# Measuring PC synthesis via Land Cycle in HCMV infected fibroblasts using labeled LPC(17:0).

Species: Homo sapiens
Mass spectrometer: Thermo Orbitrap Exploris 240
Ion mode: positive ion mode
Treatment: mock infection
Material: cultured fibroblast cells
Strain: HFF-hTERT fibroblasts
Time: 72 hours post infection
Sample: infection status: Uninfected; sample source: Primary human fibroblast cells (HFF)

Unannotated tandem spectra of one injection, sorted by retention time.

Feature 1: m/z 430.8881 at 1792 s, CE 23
51.0147 25
59.9315 24
82.1010 32
119.8568 24
147.0740 25
360.0300 49
361.0268 100

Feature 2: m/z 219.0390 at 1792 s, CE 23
51.0087 20
79.9032 22
89.0796 21
124.1609 23
129.8833 20
160.0980 23
192.0805 22
219.0379 100

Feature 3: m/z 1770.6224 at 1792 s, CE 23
152.6809 73
159.4485 78
274.4168 75
400.1556 87
487.9843 75
987.3939 74
993.1867 86
1029.8472 77
1529.4122 85
1700.6238 100
1707.6735 90

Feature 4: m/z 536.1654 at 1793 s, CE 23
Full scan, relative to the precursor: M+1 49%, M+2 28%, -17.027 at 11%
70.9555 13
74.9238 14
142.0354 14
277.0343 16
281.0511 15
299.0622 100
316.8831 15
381.0968 13
415.0370 29
503.1065 28

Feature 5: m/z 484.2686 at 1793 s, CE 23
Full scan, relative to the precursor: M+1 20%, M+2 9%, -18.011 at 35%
77.8751 73
139.9001 69
224.2616 71
230.2282 82
484.2751 100

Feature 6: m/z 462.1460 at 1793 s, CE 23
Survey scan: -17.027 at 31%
54.0566 74
79.9088 69
114.1286 72
258.1872 74
270.3172 71
287.8515 84
432.1274 100

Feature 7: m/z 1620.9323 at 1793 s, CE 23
603.4913 100
681.0178 96
915.5533 88

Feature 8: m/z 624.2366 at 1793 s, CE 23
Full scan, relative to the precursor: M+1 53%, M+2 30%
207.7912 78
221.0846 100
228.1967 81
289.9626 66
295.1045 70

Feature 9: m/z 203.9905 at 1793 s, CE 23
67.0942 12
88.9782 11
121.9526 11
139.8572 13
202.0656 18
203.9906 100

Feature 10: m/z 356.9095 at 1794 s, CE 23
68.0911 74
70.0964 75
87.0904 77
119.9159 77
147.8405 82
159.0089 100

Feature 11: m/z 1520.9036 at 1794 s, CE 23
186.5820 85
287.1888 100
295.4728 72
297.8104 92
338.6119 73
778.6021 89
892.1260 80
905.4571 78
1033.4600 87
1291.8911 85
1408.6901 94
1485.6682 92

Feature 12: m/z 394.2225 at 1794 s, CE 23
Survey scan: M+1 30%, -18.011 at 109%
50.0122 97
217.1180 91
242.2508 100
273.7213 96
297.7576 97
372.9528 94

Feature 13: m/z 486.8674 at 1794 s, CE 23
54.3497 28
73.7131 21
77.1437 22
78.8394 20
142.2772 21
185.2415 20
203.0859 100
389.1695 24
434.0817 22

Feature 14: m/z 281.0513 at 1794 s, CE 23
132.1439 34
193.9474 33
267.9981 32
281.0514 100

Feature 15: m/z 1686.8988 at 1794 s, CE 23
151.8683 74
163.3220 72
180.1803 82
219.6848 80
261.3296 75
308.2361 76
470.4818 85
732.0630 79
1595.1273 100

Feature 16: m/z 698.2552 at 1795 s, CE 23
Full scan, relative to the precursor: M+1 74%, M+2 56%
167.0546 23
203.0851 100
221.0843 31
225.0434 32
239.0948 53
284.7564 21
295.1031 46
299.0620 31
369.1220 44

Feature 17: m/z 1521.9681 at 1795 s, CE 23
155.1549 33
158.0906 34
162.1545 34
241.1705 31
273.6838 34
452.1531 37
552.4279 40
1180.8739 37
1383.6737 34
1521.9856 100

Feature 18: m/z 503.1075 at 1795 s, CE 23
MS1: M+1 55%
59.0321 33
113.1005 29
135.8687 27
149.0444 39
281.0495 39
295.7348 27
299.0611 100
415.0362 91
478.3433 33
503.1094 39

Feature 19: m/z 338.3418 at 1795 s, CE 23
50.9672 26
263.9297 29
300.2373 25
338.3423 100

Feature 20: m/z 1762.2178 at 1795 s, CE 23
166.7640 77
214.7716 100
241.4918 78
280.3886 78
322.9818 87
446.4547 74

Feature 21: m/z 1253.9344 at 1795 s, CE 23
156.1797 100
242.4135 93
351.8277 100

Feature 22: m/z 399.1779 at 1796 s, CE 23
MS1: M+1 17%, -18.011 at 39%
66.0764 2
70.8771 2
203.9261 2
399.1778 100

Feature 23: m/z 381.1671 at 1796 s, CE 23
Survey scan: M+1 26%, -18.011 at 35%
54.0289 6
201.9526 5
245.8137 7
381.1669 100

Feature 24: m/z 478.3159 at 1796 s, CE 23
76.0404 100
99.8849 90
244.1342 89
474.9568 88

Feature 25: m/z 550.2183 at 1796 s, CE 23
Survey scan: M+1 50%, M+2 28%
60.8260 83
63.0963 95
66.6209 91
72.0263 80
74.6177 83
132.5373 100
207.8010 100

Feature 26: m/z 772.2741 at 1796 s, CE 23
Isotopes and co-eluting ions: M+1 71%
80.9480 75
87.8683 56
99.1339 61
107.0797 48
138.1847 48
202.0886 100
295.1034 58
398.4773 43
465.9554 49

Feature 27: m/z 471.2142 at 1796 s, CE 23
51.0690 21
105.0398 22
149.8462 19
245.9986 23
322.3724 24
405.6529 23
471.2151 100

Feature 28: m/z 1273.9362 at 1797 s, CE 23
202.0889 100
238.0917 58
295.8460 57
311.6862 52
381.9374 50
454.2114 57
592.0933 58
664.6763 57

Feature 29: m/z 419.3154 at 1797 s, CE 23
50.1202 90
55.4189 96
57.0623 92
61.2811 95
63.3803 91
72.7738 100
88.9781 92
112.4417 86
302.2215 87

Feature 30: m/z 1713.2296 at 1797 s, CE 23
178.7669 74
197.6133 80
206.6029 90
237.5681 73
248.0040 78
263.3565 83
308.3311 74
421.7003 100
530.1820 74
1020.7423 80
1204.1987 82

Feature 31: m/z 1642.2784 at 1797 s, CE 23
183.3548 77
198.4850 100
298.7845 80
301.9843 79
455.7143 79
632.1336 77
836.9941 82
1562.8787 87

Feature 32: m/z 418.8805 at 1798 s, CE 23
79.0237 73
90.9461 84
171.2023 75
265.1778 76
350.8928 100
375.9849 70

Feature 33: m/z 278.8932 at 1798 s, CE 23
80.9479 100
215.9039 76
248.8701 78

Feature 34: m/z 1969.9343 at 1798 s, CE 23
228.9345 76
267.4508 84
575.0511 87
714.1346 86
1311.1198 100

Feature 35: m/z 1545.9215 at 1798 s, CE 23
196.8980 100
553.8267 94

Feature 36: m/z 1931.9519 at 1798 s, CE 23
172.7350 49
202.0888 100
221.3294 58
247.3221 57
287.5285 51
350.9136 59
362.0588 50
382.5247 54
527.1604 64
536.0854 64
536.3307 61
584.7072 54
755.5783 49
795.6595 64
905.1078 63
1009.7889 56
1836.0972 60

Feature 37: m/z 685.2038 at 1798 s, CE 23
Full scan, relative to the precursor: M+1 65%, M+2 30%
140.9400 16
164.1625 18
202.0658 30
222.0852 20
241.2542 17
265.0468 17
284.2419 19
355.0708 28
356.0701 35
357.0679 44
359.0303 15
360.0305 21
385.2938 16
398.8931 16
429.0862 25
430.0893 53
431.0843 82
432.0878 100

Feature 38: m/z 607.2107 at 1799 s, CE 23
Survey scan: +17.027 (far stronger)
91.1472 100
121.5484 92
125.4469 87
143.6474 92
175.1908 81
309.5552 94
404.7306 90
507.4355 87

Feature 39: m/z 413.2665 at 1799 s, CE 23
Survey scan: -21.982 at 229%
83.1116 13
97.0188 15
223.8973 16
296.9209 17
311.7579 17
336.8320 16
413.2657 100

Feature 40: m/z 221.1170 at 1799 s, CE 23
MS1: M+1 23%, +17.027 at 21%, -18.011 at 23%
58.0612 5
66.0097 4
90.9766 32
98.8908 5
221.1173 100

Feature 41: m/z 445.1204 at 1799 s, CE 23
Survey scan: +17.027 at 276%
220.1776 49
304.9147 52
322.3977 52
359.0292 100

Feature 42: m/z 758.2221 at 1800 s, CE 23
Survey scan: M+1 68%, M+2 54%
80.9480 5
149.0451 11
167.0558 10
221.0849 14
225.0424 8
239.0954 20
281.0510 31
295.1034 12
299.0618 100
339.8681 5
341.0189 10
355.0703 35
359.0287 36
415.0367 35
429.0886 60
430.0917 5
503.1069 56
543.7581 5
758.2227 9

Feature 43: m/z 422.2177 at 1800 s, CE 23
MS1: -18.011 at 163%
88.9782 74
214.1391 69
220.1908 68
256.7856 68
292.1555 68
372.2372 74
395.8867 100

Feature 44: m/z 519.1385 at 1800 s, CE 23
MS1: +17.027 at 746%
74.9785 39
81.1067 39
154.9099 38
177.0091 37
299.0627 100
455.8372 36

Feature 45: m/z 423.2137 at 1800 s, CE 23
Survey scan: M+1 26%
61.8858 6
100.1309 7
154.0030 6
257.1125 6
423.2135 100
